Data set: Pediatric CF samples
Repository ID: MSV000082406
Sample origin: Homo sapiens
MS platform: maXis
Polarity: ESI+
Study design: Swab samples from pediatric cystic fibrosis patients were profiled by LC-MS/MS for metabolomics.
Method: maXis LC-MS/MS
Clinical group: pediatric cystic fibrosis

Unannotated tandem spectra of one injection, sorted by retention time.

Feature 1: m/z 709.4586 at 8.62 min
123.0800 20
126.0917 44
162.1138 52
177.1156 25
190.1109 23
282.1744 20
283.2674 21
299.1927 23
323.0885 63
337.1018 34
339.2453 37
357.2632 21
365.1354 999
366.1366 175
367.1344 57
401.2832 92
402.2914 37
445.3082 48
510.4513 58
528.4623 149
529.4573 29
530.4700 25
546.4642 56
652.4236 26
706.4911 28
707.4938 30
709.4632 553

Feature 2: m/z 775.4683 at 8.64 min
89.0590 18
133.0848 17
135.1244 14
145.0853 23
184.0706 37
221.1420 19
259.1982 18
277.2358 16
317.2462 15
325.2001 16
337.1092 17
365.1301 16
365.1911 14
431.3143 16
433.2567 16
435.2092 35
436.2067 16
457.3250 15
460.2766 16
463.3153 32
546.3260 17
719.4661 15
756.4625 16
771.5418 18
772.5574 17
773.4343 23
773.5613 17
775.4658 999

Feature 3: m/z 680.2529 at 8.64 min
337.1027 495
338.1065 61
365.1351 999
366.1382 243

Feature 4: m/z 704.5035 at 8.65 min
117.0908 42
133.0883 47
157.1207 60
163.0749 99
179.1493 33
184.0696 48
186.0805 37
195.1290 36
229.1515 35
229.2192 41
233.1701 76
247.8374 36
275.1541 33
291.2213 42
365.1337 999
366.1396 113
371.2248 40
415.2387 41
512.4357 33
528.4613 65
563.3679 38
566.5499 43
621.4011 42
687.4766 450
688.4780 91
689.4825 37
701.4503 61
702.4747 37

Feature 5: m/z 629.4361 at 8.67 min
148.1207 80
157.1211 85
173.1176 80
195.0947 104
205.0909 83
277.2156 98
278.2188 119
283.2648 72
317.2081 518
318.2151 142
319.2216 83
326.2063 90
333.2057 107
335.2231 197
336.2227 77
337.1027 145
353.2267 156
394.3551 79
395.3643 71
397.3506 93
412.3678 135
413.3795 112
453.3853 80
499.3321 74
611.4163 82
627.4320 218
627.4796 92
629.4435 999

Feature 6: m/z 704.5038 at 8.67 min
108.0840 50
115.0747 42
133.0845 32
133.1080 39
149.0619 43
157.1213 39
163.0751 54
175.1292 32
184.0728 85
229.2148 31
233.1730 48
291.2101 34
337.1032 75
353.2130 31
365.1355 999
366.1381 76
407.2748 32
447.2902 56
503.2960 31
546.4691 35
621.4189 36
679.4523 31
687.4836 334
688.4809 128
701.4280 47
701.4695 57
702.4738 43
704.5094 34

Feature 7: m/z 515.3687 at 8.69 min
105.0760 49
123.0961 46
160.0961 47
167.0195 41
191.0354 39
192.0747 46
195.0953 39
206.1200 52
237.0325 46
255.0483 61
277.1571 48
307.1526 39
325.2093 53
349.0947 47
381.1807 52
395.3416 43
416.2992 41
418.3084 42
441.4485 40
444.3409 47
483.3325 41
483.3718 43
495.3410 40
497.3956 43
498.4073 40
513.3204 92
513.3636 73
515.3701 999

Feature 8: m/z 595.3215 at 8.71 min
99.0083 87
104.1067 90
127.1456 94
131.0669 94
133.0986 88
135.0987 88
159.1222 88
162.9772 163
173.0809 98
180.9888 999
181.9938 91
189.1168 89
199.0017 126
235.0000 122
237.0526 205
253.0409 150
262.9903 504
278.9911 202
283.2627 160
293.1187 113
319.0608 239
321.2250 86
336.2041 99
395.3799 94
449.2002 90
550.3544 92
593.2922 197
595.3142 106

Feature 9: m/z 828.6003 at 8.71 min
131.0701 169
133.0836 312
141.0884 91
175.0981 129
177.0899 91
177.1124 237
184.0745 323
228.1305 95
233.1672 90
291.2397 90
305.2525 88
309.2800 999
310.2774 249
318.2848 89
337.1025 115
365.1332 167
483.3735 105
484.3869 212
485.3869 140
515.2681 333
515.3737 135
516.2809 149
519.3057 112
708.3743 92
813.5638 89
825.5027 143
826.5643 116
828.5906 208

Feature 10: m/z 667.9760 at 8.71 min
117.0894 369
157.1211 251
175.1324 541
176.1330 128
215.1421 134
233.1722 263
270.7055 111
283.1639 104
283.2641 253
291.2157 197
325.1649 116
325.1985 359
326.2080 149
337.1046 268
353.0786 106
365.1340 883
366.1292 164
367.2654 96
401.2855 99
447.2873 108
485.4431 156
546.3712 102
616.4810 105
621.4102 95
643.8770 96
650.6029 111
665.4364 999
666.4376 326

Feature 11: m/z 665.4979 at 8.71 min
117.0930 198
128.1016 121
133.0832 167
147.1162 123
159.1202 159
175.1326 999
221.1174 158
233.1702 237
234.1784 482
251.1305 224
291.2158 594
317.2209 140
320.2365 132
325.2000 644
337.1080 181
353.0775 121
357.2666 121
365.1368 956
366.1377 133
367.2174 137
465.3509 133
483.3595 167
502.4381 146
503.3106 175
563.3697 213
663.3995 144
663.4554 330
663.4924 208

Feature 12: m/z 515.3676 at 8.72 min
109.1068 43
125.0949 46
126.0923 46
133.0864 43
137.0597 45
177.1624 48
194.0855 44
217.0982 42
237.1221 58
253.1925 56
254.2791 50
261.1613 49
277.1789 81
278.1794 65
285.0934 70
329.2272 45
341.2068 49
343.2750 55
357.1641 64
403.1785 42
429.2857 54
437.1886 51
447.1033 58
455.1592 58
499.3618 49
513.3188 77
513.3550 173
515.3679 999

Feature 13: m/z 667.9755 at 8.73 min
87.0455 117
117.0909 239
149.0607 125
175.1299 316
179.0989 111
186.1259 467
195.1444 111
233.1446 145
233.1715 594
291.2167 170
293.2463 110
313.1986 137
325.1952 741
331.2112 128
333.2051 115
365.1315 999
366.1316 289
371.2352 155
389.2495 228
390.2568 111
447.2911 448
488.3246 137
505.3366 220
563.3710 217
621.4274 203
650.5937 121
665.4393 602
666.4330 650

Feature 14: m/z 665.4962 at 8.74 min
99.0813 159
117.0899 605
157.1280 173
175.1324 999
204.1556 144
207.0985 265
233.1747 271
234.1765 163
291.2156 412
295.1199 162
325.1976 671
331.2104 165
332.2300 145
337.1006 209
337.2351 225
349.2597 276
353.0757 144
365.1335 888
367.2699 213
389.2486 377
447.2779 175
465.3811 160
502.4374 174
505.3363 183
563.3679 322
648.4689 200
663.4194 132
663.4717 226

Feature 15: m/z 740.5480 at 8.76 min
89.0547 27
133.0839 35
213.1129 21
306.2806 111
307.2842 22
309.2776 999
310.2803 223
311.2866 27
353.3051 27
723.5259 33
740.5571 66

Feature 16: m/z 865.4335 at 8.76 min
551.3179 999
552.3186 325
553.3276 68
863.5170 122

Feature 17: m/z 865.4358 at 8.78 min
551.3182 999
552.3209 231
553.3283 62
863.5287 117

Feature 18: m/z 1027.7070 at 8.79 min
103.0404 56
243.2436 58
291.1949 55
291.2274 81
352.2633 57
413.2265 84
455.7133 56
482.8763 57
497.3589 153
498.3699 111
498.7500 64
499.3726 748
500.3790 365
501.3399 55
501.3935 77
509.2844 55
551.3203 999
552.3278 274
553.3278 83
591.3388 55
610.7641 69
619.3099 60
715.6967 70
864.3970 53
875.4030 55
1009.6799 93
1010.6913 111
1011.6715 74

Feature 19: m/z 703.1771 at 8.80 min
117.0904 100
163.0750 41
175.1322 63
176.1382 38
183.2079 46
184.0728 150
215.1621 46
233.1740 68
273.2461 28
282.7175 27
301.0988 32
302.2046 32
337.1068 48
343.1550 29
347.2394 33
365.1351 338
389.2589 37
423.1266 27
425.3140 46
525.3533 34
529.3230 28
547.3276 27
551.3128 40
687.4832 226
688.4825 80
699.4307 33
700.4337 32
701.4791 999

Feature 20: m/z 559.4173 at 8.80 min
116.0758 66
123.0858 69
127.0805 70
127.1049 51
151.1130 52
151.1399 63
165.0891 55
167.0809 66
193.1511 68
201.1116 63
209.1590 61
223.0172 66
226.0429 55
227.1683 118
249.1101 55
251.1190 55
265.0750 61
289.2476 51
300.0851 53
301.0607 67
306.3323 54
309.2739 55
323.1649 61
375.3098 68
527.2589 59
556.3294 76
557.2491 55
559.4211 999

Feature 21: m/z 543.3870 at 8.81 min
119.0508 55
125.0613 51
141.0509 65
151.0775 67
167.0710 67
169.0501 62
177.0536 253
179.0675 249
197.0809 66
205.0543 146
207.0673 165
221.0404 48
223.0596 586
224.0575 91
241.0711 205
250.8583 46
251.0546 750
251.1273 57
252.0572 61
267.1232 55
269.0648 271
279.1189 101
297.1327 82
297.2732 62
307.1160 59
325.1267 143
337.1078 106
543.3859 999

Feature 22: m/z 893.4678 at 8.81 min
89.0602 44
131.0682 48
132.0751 43
133.0883 67
137.0966 82
145.0608 43
243.2329 58
267.1893 45
274.2433 44
365.0916 44
365.1353 110
380.8780 43
411.3738 46
413.2353 44
431.0736 46
475.2338 49
483.3838 62
513.3525 43
517.2192 43
529.2647 42
542.3085 72
551.3177 999
552.3322 146
658.5610 41
751.4203 48
877.5954 281
878.6104 90
891.5875 44

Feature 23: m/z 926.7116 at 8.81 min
133.0821 331
177.1136 356
179.1250 125
183.2105 112
191.0705 161
221.1378 180
227.2381 108
229.2121 115
271.2624 130
295.2303 144
315.2777 115
327.2032 141
337.0988 178
351.2154 124
415.2488 241
456.9885 137
483.3760 125
597.4487 331
598.4557 152
636.9146 155
719.5687 119
791.5983 113
907.6005 287
922.0132 420
922.5472 137
923.0175 999
924.0085 268
926.7203 343

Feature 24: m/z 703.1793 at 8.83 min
117.0925 235
157.1190 111
163.0751 241
175.1333 79
184.0725 369
186.1213 103
215.1609 74
233.1759 282
234.1783 98
272.1749 78
291.2130 109
331.2064 80
331.2350 105
365.1317 814
389.2533 162
405.2440 100
425.3614 87
505.3449 192
563.3772 137
615.3725 118
616.3869 82
621.4305 86
685.4722 86
686.5084 104
687.4775 659
688.4771 286
699.4873 79
701.4802 999

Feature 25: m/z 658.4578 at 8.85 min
115.0745 56
125.1301 60
133.0878 87
136.1225 49
138.1357 46
141.1604 50
209.0458 49
247.0822 44
249.1482 51
273.1666 47
337.1002 84
346.2159 57
351.2259 55
363.2019 50
365.1357 69
368.3485 58
407.2570 58
449.2621 52
454.2530 59
493.3260 52
518.3038 53
641.4545 45
643.3845 50
643.4543 70
655.4484 110
655.4936 87
656.4857 49
658.4593 999

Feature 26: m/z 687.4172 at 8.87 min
107.0873 18
117.0917 28
133.1014 22
149.0999 18
201.0428 22
209.1451 20
233.1329 18
297.2351 22
335.2124 40
337.1057 35
341.2336 17
343.1594 22
371.2265 18
391.2434 40
411.2488 17
414.1130 17
415.2450 19
421.1447 28
447.2209 18
485.3496 19
526.4557 26
527.4528 22
613.4466 26
666.6357 28
683.4849 20
684.5616 19
685.4759 96
687.4150 999

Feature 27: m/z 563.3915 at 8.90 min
95.0881 31
121.0982 28
124.0501 32
139.0786 22
159.0282 25
161.1278 43
165.0871 47
207.1000 59
207.1360 385
208.1402 64
225.1460 29
243.2136 21
249.1479 68
250.1559 35
251.1232 100
252.1269 32
265.0706 23
267.1583 30
283.1567 25
283.1768 28
309.2780 999
309.3474 25
310.2807 184
311.2796 60
326.2107 26
400.1461 22
415.2886 24
563.3999 42

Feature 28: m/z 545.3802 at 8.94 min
151.0761 101
163.1108 38
169.0889 36
177.0525 46
179.0664 48
181.0156 42
195.0648 115
197.0835 60
223.0570 267
227.0909 158
233.1477 41
235.1292 89
241.0695 86
247.1311 72
251.0543 999
251.1270 85
251.1614 55
252.0597 109
269.0630 241
279.1223 88
283.1484 41
325.1278 56
335.2186 79
336.2195 90
337.1018 119
485.3557 55
543.3971 38
545.3790 62

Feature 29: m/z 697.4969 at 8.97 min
117.0906 613
157.1228 323
175.1322 999
176.1407 146
186.1212 257
215.1473 168
215.1676 142
233.1704 744
244.1674 150
291.2147 274
299.7253 155
337.0993 162
349.0534 278
349.2516 239
367.0695 261
367.2694 235
389.2554 271
423.1298 566
447.2952 220
465.3399 154
479.1926 216
503.3198 181
505.3353 200
553.2717 200
599.4501 148
679.4507 305
695.4518 187
697.4996 311

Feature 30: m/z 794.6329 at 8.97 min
133.0859 47
137.1306 52
161.1333 46
177.1137 38
239.1541 57
257.1359 40
271.2651 99
277.2199 60
283.1728 135
309.2830 48
311.2965 54
319.2271 40
337.1025 151
338.1125 83
365.1379 124
366.1376 49
465.3745 106
478.3530 58
480.3740 46
481.3591 70
482.3781 50
483.3797 999
484.3839 287
485.3864 39
776.5273 40
791.4614 72
791.5546 49
794.6214 87
